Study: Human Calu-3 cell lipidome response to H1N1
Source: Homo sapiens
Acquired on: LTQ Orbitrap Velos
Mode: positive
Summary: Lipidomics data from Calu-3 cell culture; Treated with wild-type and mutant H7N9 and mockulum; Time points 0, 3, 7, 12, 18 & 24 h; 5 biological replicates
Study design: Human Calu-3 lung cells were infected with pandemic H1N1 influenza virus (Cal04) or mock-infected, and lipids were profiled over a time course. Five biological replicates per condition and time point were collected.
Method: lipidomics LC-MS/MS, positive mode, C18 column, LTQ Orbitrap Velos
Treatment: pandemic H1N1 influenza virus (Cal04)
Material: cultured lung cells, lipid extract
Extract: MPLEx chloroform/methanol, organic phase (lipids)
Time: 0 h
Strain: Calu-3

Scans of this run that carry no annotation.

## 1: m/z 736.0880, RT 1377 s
99.0429; 19 / 99.0791; 11
109.0634; 38 / 127.0736; 100
155.0680; 19 / 173.0784; 8
184.0706; 24 / 617.0301; 11
673.0547; 97

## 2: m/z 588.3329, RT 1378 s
152.0047; 31 / 219.1713; 26
241.1530; 9 / 370.1691; 56
588.3327; 100

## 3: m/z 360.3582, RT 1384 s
119.0841; 80 / 240.2653; 22
242.2809; 3 / 360.3581; 100

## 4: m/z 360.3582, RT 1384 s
119.0191; 54 / 240.2034; 100
242.2703; 21 / 342.1843; 5
343.1361; 4

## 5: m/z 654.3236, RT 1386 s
354.1830; 8 / 369.2123; 11
386.3287; 7 / 425.4337; 7
493.8992; 4 / 508.2259; 6
556.1128; 11 / 596.4366; 8
598.3039; 64 / 628.9962; 4
635.1061; 8 / 637.2396; 100
639.6151; 9 / 646.4491; 8

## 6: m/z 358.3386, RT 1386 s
115.0375; 30 / 116.0418; 9
119.0833; 6 / 165.1800; 6
197.7813; 6 / 240.2299; 8
269.9626; 10 / 297.2942; 12
318.8520; 51 / 326.2633; 8
328.8478; 11 / 340.2104; 6
341.2491; 8 / 358.3403; 100

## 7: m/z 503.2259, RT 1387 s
117.0085; 20 / 122.0696; 3
147.0185; 19 / 165.0286; 6
175.0132; 3 / 321.0242; 66
347.0764; 6 / 377.0864; 100
403.1357; 4 / 433.1483; 13
447.1634; 16 / 503.2241; 30

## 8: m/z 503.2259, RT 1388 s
183.2077; 10 / 284.1776; 8
377.1217; 100 / 433.1530; 74
447.2954; 25

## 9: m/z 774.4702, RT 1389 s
184.0048; 80 / 184.9992; 10
185.9475; 5 / 219.1402; 5
221.1188; 6 / 339.3516; 7
357.2268; 5 / 390.4815; 5
420.2227; 9 / 448.1022; 14
451.4424; 7 / 453.3265; 11
471.2874; 45 / 482.4281; 7
495.2715; 6 / 503.4420; 11
510.5271; 6 / 527.4089; 6
533.4584; 7 / 590.1088; 11
628.6648; 5 / 671.3804; 10
690.0934; 12 / 699.3101; 5
705.4985; 5 / 712.5425; 12
713.6288; 5 / 714.5017; 25
715.5125; 5 / 718.0469; 7
739.7411; 14 / 742.8478; 6
755.8669; 6 / 757.3602; 100
759.1793; 5 / 766.1265; 14

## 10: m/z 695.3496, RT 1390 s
363.3745; 10 / 432.7876; 7
438.2302; 12 / 475.4634; 22
477.2333; 33 / 573.5269; 9
575.4328; 25 / 581.9686; 9
610.2975; 38 / 619.5046; 7
637.6436; 10 / 640.3717; 19
647.3608; 6 / 649.4525; 15
651.0486; 61 / 658.7477; 21
660.5200; 11 / 676.5306; 21
677.7556; 8 / 678.6197; 49
681.5163; 16 / 686.5688; 100
687.3617; 28

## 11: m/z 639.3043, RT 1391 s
337.0190; 5 / 338.0222; 5
339.0239; 3 / 393.0808; 6
394.0844; 11 / 395.0859; 10
471.1168; 4 / 526.1758; 17
527.1783; 39 / 582.2376; 22
583.2402; 100 / 639.3022; 11

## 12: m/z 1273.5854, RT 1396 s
469.2552; 5 / 525.2186; 11
581.2979; 42 / 637.2941; 100

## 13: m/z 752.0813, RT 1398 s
114.0898; 6 / 115.0739; 58
125.0587; 4 / 143.0682; 100
171.0629; 17 / 304.2593; 12
469.0883; 3 / 525.1481; 6
647.0386; 7

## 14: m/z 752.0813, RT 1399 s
171.0571; 7 / 175.1706; 9
222.1993; 8 / 232.1600; 5
304.1873; 21 / 386.8828; 17
500.2849; 9 / 651.1890; 3
693.3507; 19 / 696.2733; 8
697.2277; 32 / 709.2849; 8
709.9521; 7 / 723.3774; 10
733.7678; 21 / 735.1050; 100

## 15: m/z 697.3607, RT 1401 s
207.9347; 4 / 293.1083; 4
300.1749; 3 / 394.6504; 3
469.0900; 10 / 505.8152; 3
525.1706; 7 / 577.3614; 3
581.2349; 100 / 637.2958; 82
659.2714; 6

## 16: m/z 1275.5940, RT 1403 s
470.1513; 4 / 526.2286; 13
581.1702; 20 / 582.2722; 31
583.3459; 18 / 637.2837; 51
638.3190; 100 / 639.3376; 52

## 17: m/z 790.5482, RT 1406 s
200.9215; 14 / 359.2958; 5
439.4196; 17 / 492.3133; 9
605.7206; 100 / 649.5284; 24
666.2454; 9 / 711.3062; 10
716.3632; 9 / 731.2513; 8
733.2512; 10 / 747.6096; 35
771.6348; 7 / 772.6135; 32
773.8562; 26

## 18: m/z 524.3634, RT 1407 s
141.0681; 5 / 227.0437; 5
239.0435; 28 / 283.1057; 4
295.1058; 3 / 337.0193; 11
393.0817; 4 / 413.0497; 10
469.1113; 100

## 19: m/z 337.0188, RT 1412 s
83.0546; 50 / 141.0777; 63
151.0716; 17 / 157.0426; 7
158.9561; 28 / 162.9404; 100
174.9610; 41 / 180.9097; 11
186.9973; 3 / 221.0664; 6
226.9709; 30 / 239.0469; 48
254.9049; 19 / 257.1078; 10
306.9468; 20

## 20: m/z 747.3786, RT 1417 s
184.0450; 100 / 185.0179; 5
447.5131; 6 / 463.3170; 17
547.3382; 8 / 560.7314; 20
563.4741; 4 / 603.3306; 3
603.9514; 6 / 606.4701; 6
645.6223; 6 / 647.6232; 11
658.5554; 7 / 659.3414; 19
660.4454; 16 / 662.3647; 16
674.4194; 11 / 678.5168; 4
686.6281; 5 / 689.2268; 4
691.0189; 12 / 699.5201; 8
729.0875; 19 / 729.8622; 39
730.7155; 14 / 735.3948; 9

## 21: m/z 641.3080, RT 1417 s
339.0212; 4 / 340.0246; 5
394.0821; 3 / 395.0877; 9
396.0891; 12 / 397.0925; 6
472.1182; 5 / 525.1570; 8
527.1810; 7 / 528.1811; 20
529.1819; 35 / 584.2434; 30
585.2452; 100 / 641.3079; 10

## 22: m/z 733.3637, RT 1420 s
170.0346; 14 / 183.9052; 11
271.1880; 20 / 427.4492; 10
463.4831; 25 / 465.0415; 4
475.4181; 17 / 561.8079; 14
570.4149; 10 / 592.2202; 20
619.6700; 8 / 645.4268; 24
646.2208; 22 / 659.6643; 45
660.3416; 23 / 662.5155; 22
677.3215; 7 / 678.2319; 7
679.8333; 42 / 698.5281; 8
700.4148; 10 / 715.7675; 10
717.2697; 27 / 718.2766; 100

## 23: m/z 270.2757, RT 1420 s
158.1519; 23 / 229.9205; 1
270.2757; 100

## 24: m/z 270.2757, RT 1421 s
158.1629; 100 / 212.9785; 7
226.2818; 7 / 229.1374; 4
234.2705; 4 / 241.9986; 6
252.1428; 19 / 253.2953; 4

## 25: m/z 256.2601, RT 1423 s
112.1129; 31 / 115.9318; 38
158.0133; 38 / 163.0354; 100
173.0920; 68 / 210.2582; 27
220.2061; 48

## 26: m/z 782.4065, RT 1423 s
146.9796; 25 / 184.0704; 100
287.9952; 3 / 320.0163; 3
382.0883; 3 / 525.1568; 6
576.1219; 3 / 577.5095; 15
599.4910; 20 / 723.4821; 6
731.7311; 4

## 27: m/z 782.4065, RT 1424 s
184.0596; 11 / 329.3273; 3
403.2793; 3 / 485.4069; 4
511.4638; 4 / 515.2805; 5
531.9069; 6 / 546.3683; 4
548.2684; 4 / 565.5579; 4
575.6224; 5 / 599.5562; 17
600.2983; 4 / 662.3789; 3
667.1050; 4 / 673.5598; 4
697.3156; 7 / 700.3456; 4
722.2982; 8 / 723.5527; 100
724.5348; 8 / 729.4534; 3
739.7230; 6 / 764.5504; 11

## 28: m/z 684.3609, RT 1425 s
149.0426; 25 / 156.0266; 3
167.0516; 6 / 176.9410; 3
221.0810; 38 / 223.0558; 5
225.0396; 28 / 239.0909; 16
276.9834; 3 / 281.0482; 8
285.0052; 20 / 299.0561; 17
324.3803; 3 / 341.0131; 63
346.1132; 4 / 355.0648; 59
359.0230; 89 / 400.9804; 11
418.9878; 5 / 429.0823; 26
456.9036; 3 / 484.2596; 4
522.2561; 12 / 526.1749; 7
527.1757; 11 / 542.4806; 3
569.3945; 32 / 582.2366; 31
583.2398; 100 / 638.2997; 8
639.3018; 64

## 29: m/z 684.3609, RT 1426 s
205.0291; 4 / 207.1169; 5
295.0624; 4 / 307.2284; 5
341.1041; 15 / 346.1313; 6
355.0235; 30 / 390.1600; 3
403.3778; 3 / 429.0794; 100
442.4671; 4 / 445.1356; 3
521.2921; 5 / 522.3307; 8
535.2966; 5 / 538.5443; 4
564.6902; 20 / 586.5494; 3
599.0632; 6 / 622.1360; 3
624.4409; 4 / 628.3458; 6
638.5306; 9 / 639.4846; 20
640.5668; 7 / 641.4152; 8
665.5958; 6 / 666.5020; 7
667.3783; 3

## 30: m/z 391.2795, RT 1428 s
113.0788; 7 / 148.9805; 20
166.9734; 5 / 251.0304; 100
261.0857; 6 / 279.1300; 17
373.3219; 5

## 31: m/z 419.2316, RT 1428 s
117.0339; 25 / 193.0524; 16
219.0800; 5 / 221.0833; 43
297.1202; 100 / 401.2555; 4

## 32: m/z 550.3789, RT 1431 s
183.9963; 100 / 532.3611; 59
533.4076; 12

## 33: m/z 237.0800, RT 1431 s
116.9664; 100 / 134.9767; 11
195.0331; 68

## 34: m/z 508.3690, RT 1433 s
104.0815; 67 / 123.0922; 5
223.0079; 7 / 226.1395; 5
279.0318; 7 / 280.3480; 6
281.0038; 5 / 285.2250; 8
309.3155; 6 / 327.2918; 6
362.7102; 10 / 367.3472; 100
377.2611; 8 / 421.4023; 31
422.2387; 8 / 423.0108; 13
426.2432; 6 / 431.3945; 5
446.1526; 10 / 447.3595; 36
448.4502; 32 / 449.4316; 12
450.3327; 11 / 451.0514; 9
452.3134; 14 / 454.2357; 6
462.3644; 7 / 463.3835; 10
464.3633; 11 / 466.2167; 10
472.3759; 13 / 479.3755; 7
490.3616; 85 / 491.3559; 57
498.8400; 11 / 500.3212; 20

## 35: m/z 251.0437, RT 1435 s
95.1218; 4 / 105.1342; 4
117.0096; 24 / 123.1251; 13
125.0472; 5 / 131.0541; 3
133.1670; 5 / 137.1552; 8
139.0836; 9 / 145.0777; 4
149.1646; 7 / 151.1693; 6
163.1624; 9 / 165.0965; 8
174.8975; 40 / 177.1935; 7
191.1826; 3 / 193.1198; 8
193.9818; 6 / 195.0901; 5
215.1664; 12 / 223.2331; 10
233.1586; 100 / 236.1864; 4

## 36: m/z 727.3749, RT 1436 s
667.5039; 8 / 669.3612; 100
709.3250; 11 / 710.4939; 5
718.1814; 3

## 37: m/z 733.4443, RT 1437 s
133.0842; 4 / 135.0786; 17
184.0706; 100 / 185.0741; 8
191.1402; 18 / 311.2894; 6

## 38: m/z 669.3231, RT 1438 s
147.1146; 4 / 175.0127; 4
181.0233; 60 / 189.0282; 11
227.0433; 10 / 241.0588; 5
245.0901; 14 / 257.0534; 4
283.1052; 18 / 297.1210; 3
313.1154; 51 / 369.1771; 100
383.1924; 3 / 501.1363; 5
557.1973; 36 / 613.2590; 24
669.3187; 4

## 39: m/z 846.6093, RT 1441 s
564.2505; 5 / 661.6376; 100
662.4658; 7 / 679.4341; 5
759.5236; 13 / 786.4658; 3
788.4159; 5 / 801.5463; 3
802.5156; 3 / 828.5592; 9
829.6334; 5

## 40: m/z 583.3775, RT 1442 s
163.1095; 3 / 219.1712; 100
338.0218; 3 / 394.0840; 5
395.0862; 5 / 471.1160; 4
526.1754; 6 / 527.1784; 22
